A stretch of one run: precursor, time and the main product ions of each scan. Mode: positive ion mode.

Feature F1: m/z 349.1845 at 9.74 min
349.187 100
347.261 10
237.928 7
338.353 7
347.208 7
150.022 2

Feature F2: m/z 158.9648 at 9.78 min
90.977 100

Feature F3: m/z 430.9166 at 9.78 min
226.952 100
294.960 16
227.950 11
300.884 11
385.861 10
319.007 10
158.967 10
295.941 9
90.988 9
365.070 9
368.862 7
428.445 6
293.074 5

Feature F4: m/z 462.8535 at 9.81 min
226.951 100
161.021 35
416.055 32
222.908 28
298.970 28
278.938 26
177.060 21
326.883 21
455.328 20
327.025 18
389.344 17
101.114 16
292.744 13
226.991 11
461.207 5

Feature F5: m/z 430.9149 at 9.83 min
226.952 100
90.975 38
294.938 22
368.879 20
303.189 17
429.264 17
282.883 16
227.952 15
158.964 14
429.208 14
300.010 14
322.872 13
377.269 12
301.885 11
240.834 7
241.262 6
295.033 6
227.201 5

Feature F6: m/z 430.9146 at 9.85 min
226.951 100
158.962 46
90.982 21
300.883 20
192.071 17
346.807 15
340.893 15
294.940 11
368.871 11
295.009 9
166.155 9
429.318 9
295.949 9
227.952 8
264.866 6
291.198 4

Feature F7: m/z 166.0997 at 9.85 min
166.098 100
165.117 98
166.129 33
165.942 19
165.076 18
165.179 3

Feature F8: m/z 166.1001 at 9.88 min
166.097 100
124.086 66
125.106 28
125.080 16

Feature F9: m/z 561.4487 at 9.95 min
561.448 100
330.886 33
498.788 29
262.897 16
308.908 16
382.838 15
551.809 15
244.891 15
468.829 12
378.899 12
444.870 12
467.859 11
559.135 11
482.826 11
559.472 11
495.386 10
517.812 10
558.750 10
280.150 10
240.920 10
354.911 10
400.830 10
559.379 10
305.210 9
451.819 9
558.647 9
242.914 9
338.867 8
448.825 8
322.856 8
512.879 8
452.816 8
310.916 7
466.864 7
222.918 7
420.868 7

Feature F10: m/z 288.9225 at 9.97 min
261.932 100
250.940 78
265.916 70
232.932 55
252.929 50
272.928 47
264.916 42
276.906 40
266.931 39
214.918 38
255.926 36
284.928 36
283.925 35
258.896 34
285.934 33
275.930 29
286.932 28
179.904 27
280.918 27
206.905 26
243.921 25
220.927 24
236.906 24
287.026 24
250.900 23
196.909 23
218.887 23
219.914 23
170.897 23
240.879 23
222.933 22
256.914 22
266.896 22
224.916 21
222.887 21
209.917 20

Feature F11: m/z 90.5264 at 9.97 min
88.023 100
79.018 27
79.517 12

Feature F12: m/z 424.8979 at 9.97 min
400.854 100
382.856 81
402.848 71
250.939 66
391.856 64
386.864 64
409.865 56
324.323 54
330.836 54
390.843 45
258.827 38
401.856 38
419.860 38
388.203 38
378.861 37
395.861 36
403.347 34
333.864 32
392.208 32
396.193 32
405.852 32
331.839 32
402.996 31
336.842 31
296.844 30
214.913 30
401.358 30
297.840 29
411.865 29
275.806 29
374.202 28
393.863 28
416.853 28
391.176 27
313.812 27
368.952 27

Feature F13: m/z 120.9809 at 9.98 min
84.960 100
102.971 46
120.981 33

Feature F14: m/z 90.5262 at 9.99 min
88.023 100
79.017 25

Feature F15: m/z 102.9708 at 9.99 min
84.960 100
88.024 63
102.971 34
97.028 33
79.018 16

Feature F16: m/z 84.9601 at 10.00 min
84.959 100

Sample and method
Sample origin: Homo sapiens
Instrument: maXis
Study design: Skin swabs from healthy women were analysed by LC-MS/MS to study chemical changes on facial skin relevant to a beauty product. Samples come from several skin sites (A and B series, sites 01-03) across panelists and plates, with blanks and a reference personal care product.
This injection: method: C18 reverse phase, ESI positive, maXis; extract: ethanol-water 1:1; material: facial skin swab; clinical group: healthy
Data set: Shiseido skin samples
